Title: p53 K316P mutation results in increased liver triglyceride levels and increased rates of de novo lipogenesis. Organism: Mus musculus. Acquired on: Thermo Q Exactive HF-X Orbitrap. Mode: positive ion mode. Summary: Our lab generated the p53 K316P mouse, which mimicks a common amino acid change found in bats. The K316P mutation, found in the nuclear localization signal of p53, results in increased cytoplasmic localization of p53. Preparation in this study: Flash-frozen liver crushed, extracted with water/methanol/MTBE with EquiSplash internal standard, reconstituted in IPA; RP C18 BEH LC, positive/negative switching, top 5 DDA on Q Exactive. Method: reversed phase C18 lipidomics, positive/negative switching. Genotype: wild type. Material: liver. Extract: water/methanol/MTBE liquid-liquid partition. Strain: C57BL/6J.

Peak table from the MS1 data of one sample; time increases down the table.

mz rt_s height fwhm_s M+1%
858.7950 887 9.2e6 5 -
889.7644 887 6.7e6 13 -
585.5238 887 5.2e6 6 -
524.4761 887 3.5e6 31 -
1845.5918 887 3.5e6 5 -
832.7767 887 3.1e6 8 -
1004.8637 888 3.1e7 12 73
1795.4808 888 2.5e7 5 147
880.7465 888 1.6e7 27 -
957.7896 888 1.1e7 6 73
681.5819 888 8.9e6 13 48
679.5670 888 8.0e6 10 46
649.5188 888 5.2e6 10 -
775.7524 888 4.6e6 5 -
1150.9930 888 4.2e6 6 64
1124.9803 888 3.9e6 6 91
369.4288 888 3.3e6 185 -
1449.9816 888 2.9e6 57 -
1765.5318 888 2.9e6 6 -
975.7776 890 9.8e6 11 69
878.7303 890 7.1e6 9 -
749.7374 890 6.8e6 6 -
894.7547 890 5.6e6 103 -
1024.9269 890 5.0e6 10 69
1039.9485 890 4.0e6 8 -
1098.9669 890 3.9e6 5 -
854.7297 890 3.8e6 24 -
811.6061 890 2.2e6 10 -
647.5035 890 2.1e6 9 -
919.7160 890 1.4e6 9 -
643.5666 891 7.7e6 9 47
645.5822 891 5.6e6 10 67
535.5089 891 5.5e6 8 -
1754.5393 891 3.5e6 6 128
976.8332 891 2.7e6 29 -
707.5970 891 2.1e6 6 -
922.7872 892 2.8e7 11 -
921.7853 892 2.5e7 9 -
619.5659 892 2.4e7 7 41
865.7619 892 2.0e7 8 66
869.7568 892 1.8e7 5 -
870.7562 892 1.7e7 13 -
589.5198 892 1.4e7 8 36
963.8388 892 1.2e7 10 70
843.7803 892 9.7e6 8 59
911.7469 892 8.2e6 7 58
1734.5188 892 6.6e6 5 164
615.5359 892 5.0e6 9 -
937.7626 892 4.8e6 4 -
597.4885 892 4.7e6 13 -
1011.8375 892 4.6e6 20 67
989.8583 892 3.7e6 9 -
564.5080 892 3.6e6 5 -
624.5073 892 3.1e6 18 -
783.5748 892 2.5e6 10 -
509.4931 892 2.4e6 5 -
760.5844 892 2.3e6 9 -
388.3940 892 1.9e6 164 -
365.1057 892 1.7e6 7 -
894.7047 892 1.4e6 7 -
834.7918 894 2.5e7 7 59
838.7865 894 2.5e7 7 63
910.8263 894 1.7e7 8 -
839.7465 894 1.6e7 7 61
985.8187 894 1.5e7 11 72
896.8788 894 1.2e7 7 67
877.7271 894 1.1e7 10 -
968.8646 894 9.5e6 20 60
948.8022 894 9.2e6 14 -
870.8014 894 7.5e6 18 -
947.7987 894 7.2e6 10 -
613.5724 894 7.2e6 6 50
1126.9969 894 6.2e6 11 95
853.7294 894 5.7e6 28 -
992.8620 894 4.6e6 13 62
901.7285 894 4.0e6 16 -
550.6291 894 3.8e6 164 -
1001.7920 894 3.5e6 8 79
843.7414 894 3.3e6 7 -
844.7422 894 3.3e6 10 -
914.8885 894 3.2e6 10 79
974.8223 894 2.4e6 14 -
282.2794 894 2.2e6 129 -
996.8960 894 2.1e6 8 -
591.5705 895 1.8e7 6 47
891.7776 895 1.5e7 5 61
368.4254 895 1.2e7 171 -
495.4412 895 1.0e7 162 -
941.7936 895 9.2e6 8 68
888.8733 895 6.9e6 5 64
741.6806 895 4.8e6 13 -
856.7917 895 3.7e6 8 -
397.3834 895 3.7e6 8 -
1331.2290 895 3.2e6 6 -
1100.9778 895 3.1e6 18 81
796.7394 895 2.8e6 46 -
745.6316 895 2.4e6 62 -
922.8752 895 2.1e6 8 -
677.5507 895 1.9e6 11 -
521.4573 895 1.8e6 8 -
1868.5081 896 1.3e7 5 160
806.7960 896 1.2e7 6 68
811.7537 896 1.1e7 8 61
915.7779 896 9.8e6 9 -
637.5565 896 6.6e6 5 -
356.3889 896 4.7e6 5 -
609.5250 896 2.6e6 5 -
1019.9520 897 3.1e7 6 91
780.7813 897 2.3e7 6 53
785.7356 897 1.6e7 7 59
257.2265 897 1.0e7 6 -
243.2109 897 9.5e6 5 -
287.2735 897 7.9e6 5 -
639.5717 897 6.9e6 13 36
259.2422 897 6.5e6 6 -
215.1796 897 6.5e6 5 -
566.5590 897 5.9e6 5 -
273.2577 897 4.8e6 6 -
269.2266 897 2.3e6 38 -
1293.2187 899 2.2e7 5 98
896.8167 899 1.0e7 13 -
1298.1733 899 8.5e6 6 101
977.7918 899 7.8e6 14 86
1026.9416 899 4.5e6 15 71
1041.9622 899 2.8e6 20 -
1450.9857 899 2.3e6 58 -
974.9113 900 2.8e7 10 83
887.8058 900 1.6e7 5 68
1000.9286 900 1.6e7 11 72
869.7961 900 1.2e7 13 -
1809.5402 900 1.2e7 6 120
685.6133 900 9.8e6 9 -
613.5530 900 9.6e6 13 50
987.8355 900 9.2e6 20 -
218.6793 900 5.5e6 7 -
683.5982 900 5.4e6 15 -
899.7460 901 2.5e7 6 54
1796.5918 901 2.0e7 6 96
914.8259 901 1.6e7 10 -
1765.6194 901 1.1e7 5 107
1791.6332 901 1.0e7 8 122
1817.6502 901 6.3e6 8 124
1848.6200 901 3.4e6 8 144
1185.8451 901 3.2e6 71 -
951.7780 902 2.3e7 11 71
988.9275 902 2.3e7 11 69
948.8944 902 2.1e7 8 67
1770.5726 902 1.7e7 6 121
962.9090 902 1.5e7 8 75
1744.5590 902 1.1e7 5 108
938.8574 902 1.1e7 20 -
1822.6034 902 9.3e6 8 138
1740.6105 902 7.1e6 5 -
921.8276 902 6.3e6 13 50
630.6191 902 2.4e6 8 -
944.8132 902 2.2e6 10 -
939.8449 904 1.3e7 16 -
895.8111 904 1.3e7 13 -
1014.9433 904 1.1e7 13 70
1942.5266 904 7.9e6 4 190
873.7308 904 5.4e6 5 -
922.8737 904 4.4e6 7 -
979.7966 904 3.1e6 8 -
611.5402 904 2.9e6 11 -
551.6326 904 1.6e6 148 -
332.3314 904 1.5e6 64 -
1058.9117 904 1.4e6 14 -
912.8414 905 2.2e7 13 -
917.7926 905 1.1e7 13 64
1153.0102 905 6.4e6 20 80
834.7920 905 4.8e6 5 60
1040.9589 905 3.7e6 16 -
428.2846 905 2.9e6 175 -
1179.0274 905 2.8e6 22 94
1201.8663 905 2.4e6 60 81
902.7328 905 1.8e6 8 -
992.8708 905 1.7e6 14 -
383.3673 907 1.6e7 5 31
887.8295 907 1.1e7 5 -
1883.5586 907 7.7e6 5 121
988.8388 907 6.3e6 20 -
687.6018 907 6.0e6 5 -
861.8112 907 3.8e6 5 -
604.5999 907 3.7e6 10 -
994.8782 907 3.6e6 30 74
839.7465 907 3.5e6 5 -
1326.1269 907 2.7e6 5 107
707.5978 907 1.7e6 5 -
709.6139 907 1.7e6 11 -
1032.8971 908 1.2e7 12 81
645.5823 908 1.1e7 11 37
777.7699 908 3.1e6 5 -
752.7483 908 2.3e6 9 -
1003.8084 908 2.3e6 12 -
975.8294 908 2.3e6 11 -
894.7031 908 1.4e6 17 -
619.5667 909 2.3e7 7 43
1129.0114 909 1.9e7 7 76
970.8796 909 1.6e7 12 68
923.7967 909 1.3e7 12 -
